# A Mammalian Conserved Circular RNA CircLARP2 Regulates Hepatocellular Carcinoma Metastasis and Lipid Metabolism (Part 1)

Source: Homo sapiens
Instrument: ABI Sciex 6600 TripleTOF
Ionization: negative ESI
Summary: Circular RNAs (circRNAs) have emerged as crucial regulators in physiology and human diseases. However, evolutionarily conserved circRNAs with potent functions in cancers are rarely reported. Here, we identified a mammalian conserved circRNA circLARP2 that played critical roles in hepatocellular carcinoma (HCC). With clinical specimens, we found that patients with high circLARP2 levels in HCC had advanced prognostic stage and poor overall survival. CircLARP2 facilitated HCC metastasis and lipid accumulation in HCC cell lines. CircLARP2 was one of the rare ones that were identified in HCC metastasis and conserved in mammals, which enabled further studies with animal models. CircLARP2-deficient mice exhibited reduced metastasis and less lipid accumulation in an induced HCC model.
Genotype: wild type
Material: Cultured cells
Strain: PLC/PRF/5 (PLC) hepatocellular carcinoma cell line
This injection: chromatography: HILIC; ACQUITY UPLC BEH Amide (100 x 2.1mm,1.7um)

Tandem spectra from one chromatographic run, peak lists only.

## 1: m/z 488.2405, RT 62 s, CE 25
vs, > 50 %: 112.985 | m, 5–20 %: 86.091 131.882 151.188 185.125 217.774

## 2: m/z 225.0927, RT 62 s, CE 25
vs, > 50 %: 225.093 | s, 20–50 %: 89.024 | m, 5–20 %: 112.985 131.012 157.012 | w, ≤ 5 %: 85.042 93.033 113.024 117.933 119.034 126.904 128.957 141.913 156.895 156.999

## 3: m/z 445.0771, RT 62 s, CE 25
vs, > 50 %: 157.012 | s, 20–50 %: 89.024 93.034 112.985 287.074 288.081 445.079 | m, 5–20 %: 104.953 149.061 320.685

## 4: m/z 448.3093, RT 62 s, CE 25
vs, > 50 %: 448.310 | m, 5–20 %: 92.927 116.049 216.050 216.748 223.851 353.225 406.213

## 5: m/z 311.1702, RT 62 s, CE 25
vs, > 50 %: 174.956 | s, 20–50 %: 311.169 | m, 5–20 %: 146.961 | w, ≤ 5 %: 158.978 223.041 241.052 242.944 267.029

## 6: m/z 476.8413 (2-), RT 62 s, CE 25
vs, > 50 %: 157.012 213.634 | s, 20–50 %: 89.024 103.327 164.079 213.612 373.274 595.321

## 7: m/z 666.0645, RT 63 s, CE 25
vs, > 50 %: 666.063 | m, 5–20 %: 216.045 | w, ≤ 5 %: 78.009 125.054 481.117

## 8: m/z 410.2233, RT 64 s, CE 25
vs, > 50 %: 89.023 174.955 214.999 215.019 | s, 20–50 %: 255.908

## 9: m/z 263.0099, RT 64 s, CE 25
vs, > 50 %: 263.010 | s, 20–50 %: 94.925 172.977 190.987 194.845 217.003 235.014

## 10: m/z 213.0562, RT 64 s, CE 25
vs, > 50 %: 213.054 | s, 20–50 %: 128.959 | m, 5–20 %: 145.084 145.098 163.138

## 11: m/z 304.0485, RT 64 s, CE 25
vs, > 50 %: 108.942 268.027 304.047 | s, 20–50 %: 79.939 | m, 5–20 %: 137.006 148.023 164.018 210.092 238.071 252.051 | w, ≤ 5 %: 108.881 172.978 256.080

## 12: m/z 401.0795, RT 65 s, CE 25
vs, > 50 %: 112.985 | s, 20–50 %: 331.110 | m, 5–20 %: 164.926 174.956 180.973 248.904 265.149 313.099 345.230 357.090 | w, ≤ 5 %: 135.860 152.955 192.049 273.092 312.193

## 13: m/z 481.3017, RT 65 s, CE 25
vs, > 50 %: 481.300 | m, 5–20 %: 77.265 177.109 181.381 217.416 314.579

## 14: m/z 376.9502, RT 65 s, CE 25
vs, > 50 %: 104.953 157.011 | s, 20–50 %: 89.023 112.985 265.149 | m, 5–20 %: 156.895 164.927 166.925 298.735 309.171 320.058 338.989

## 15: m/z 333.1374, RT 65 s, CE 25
vs, > 50 %: 112.985 | s, 20–50 %: 265.149 | m, 5–20 %: 180.974 | w, ≤ 5 %: 164.927 174.956 215.840 287.036 307.023

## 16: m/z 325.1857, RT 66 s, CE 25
vs, > 50 %: 104.953 325.184 | s, 20–50 %: 265.149 | m, 5–20 %: 84.070 89.023 91.115 102.956 112.985 144.959 157.012 172.940 174.957 189.008 215.862 281.122

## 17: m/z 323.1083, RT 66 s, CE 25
vs, > 50 %: 102.956 265.149 | m, 5–20 %: 112.985 174.956 186.929 254.924 | w, ≤ 5 %: 90.969 170.945

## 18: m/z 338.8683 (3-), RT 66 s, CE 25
vs, > 50 %: 102.956 | s, 20–50 %: 112.985 186.929 236.108 254.930 292.908 293.181 | m, 5–20 %: 90.616 170.943 265.151 310.920 853.270

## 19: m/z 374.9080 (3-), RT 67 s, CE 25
vs, > 50 %: 102.956 | s, 20–50 %: 112.985 164.927 238.932 | m, 5–20 %: 120.535 162.467 170.944 238.872 239.132 281.119 523.844 523.941 933.821

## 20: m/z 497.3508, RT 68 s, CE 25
vs, > 50 %: 85.962 157.012 198.011 361.164 | s, 20–50 %: 174.956 316.028

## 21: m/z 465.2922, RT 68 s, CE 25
vs, > 50 %: 465.291 | s, 20–50 %: 214.894 | m, 5–20 %: 174.956 214.872 458.399

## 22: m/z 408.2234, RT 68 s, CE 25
vs, > 50 %: 408.223 | m, 5–20 %: 158.855 174.956 203.983 213.976 288.042

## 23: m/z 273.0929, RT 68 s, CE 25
vs, > 50 %: 273.094 | s, 20–50 %: 92.927 93.034 136.932 146.982 244.904 | m, 5–20 %: 126.904 160.947 204.965 214.275

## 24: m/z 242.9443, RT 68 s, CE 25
vs, > 50 %: 174.956 | s, 20–50 %: 146.961

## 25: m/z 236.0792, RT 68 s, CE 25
vs, > 50 %: 236.080 | s, 20–50 %: 79.939 103.920 132.048 192.116 | m, 5–20 %: 87.925 146.939 168.028 188.112 190.928 218.096 | w, ≤ 5 %: 105.935 119.150 123.946 176.044 179.193 204.108 217.190

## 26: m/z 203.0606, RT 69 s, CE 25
vs, > 50 %: 161.013 | s, 20–50 %: 156.999 203.060 | m, 5–20 %: 114.938 116.050 118.966 | w, ≤ 5 %: 129.004 135.030 158.997 159.093 175.988

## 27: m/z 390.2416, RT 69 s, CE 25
vs, > 50 %: 390.242 | m, 5–20 %: 102.956 112.985 186.038 | w, ≤ 5 %: 118.050 137.852 146.177 153.012 174.956 193.246 260.047

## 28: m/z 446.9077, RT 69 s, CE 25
vs, > 50 %: 174.956 | s, 20–50 %: 242.944 | m, 5–20 %: 311.169 | w, ≤ 5 %: 78.873

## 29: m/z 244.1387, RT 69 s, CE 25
vs, > 50 %: 175.959 176.044 | s, 20–50 %: 174.956 | m, 5–20 %: 99.925 139.158 146.960 176.010 198.027 227.141

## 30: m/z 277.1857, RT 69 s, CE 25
vs, > 50 %: 277.185 | s, 20–50 %: 208.954 | w, ≤ 5 %: 90.933 164.927 174.955 230.119 267.152

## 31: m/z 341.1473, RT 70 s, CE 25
vs, > 50 %: 239.042 281.089 341.148 | s, 20–50 %: 299.100 | m, 5–20 %: 104.953 146.983 196.994 257.052 | w, ≤ 5 %: 92.927 143.077 164.925 190.872 202.957

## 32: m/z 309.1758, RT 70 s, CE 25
vs, > 50 %: 309.175 | s, 20–50 %: 104.953 | m, 5–20 %: 89.024 112.985 157.011 174.956 178.949 215.090 | w, ≤ 5 %: 82.077 172.942 178.978 214.765

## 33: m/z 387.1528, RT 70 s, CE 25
vs, > 50 %: 174.956 341.147 | s, 20–50 %: 166.924 182.900 211.204 234.913 281.090

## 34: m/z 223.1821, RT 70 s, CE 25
vs, > 50 %: 223.182 | s, 20–50 %: 154.898 | m, 5–20 %: 97.900 111.055 126.904 154.929 155.066 186.915 194.904 202.162 217.871

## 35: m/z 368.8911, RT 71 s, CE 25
vs, > 50 %: 164.927 267.172 | s, 20–50 %: 174.956 232.915 301.159 | m, 5–20 %: 146.960 216.032 223.182 311.170 323.144 | w, ≤ 5 %: 102.131 136.909 162.967 255.172

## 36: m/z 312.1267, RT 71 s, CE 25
vs, > 50 %: 174.956 175.959 244.139 | s, 20–50 %: 92.927 100.967 102.956 134.046 176.009 176.044 216.260 | m, 5–20 %: 121.906 181.918

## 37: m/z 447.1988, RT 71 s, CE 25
vs, > 50 %: 174.956 | s, 20–50 %: 242.944 447.200 | w, ≤ 5 %: 104.989 116.144 116.153 142.883 146.960 308.716 310.874 310.930 311.172 361.143

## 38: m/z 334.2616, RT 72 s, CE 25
vs, > 50 %: 112.985 129.976 174.956 203.983 | s, 20–50 %: 87.878 154.932 261.100 332.032

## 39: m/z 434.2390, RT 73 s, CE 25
vs, > 50 %: 434.239 | m, 5–20 %: 174.956 213.892 | w, ≤ 5 %: 75.050 111.109 252.989 301.953 304.915

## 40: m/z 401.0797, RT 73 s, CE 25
vs, > 50 %: 112.985 331.111 | s, 20–50 %: 313.099 357.089 | m, 5–20 %: 180.973 215.977 215.998 248.905 264.875 286.960 287.037
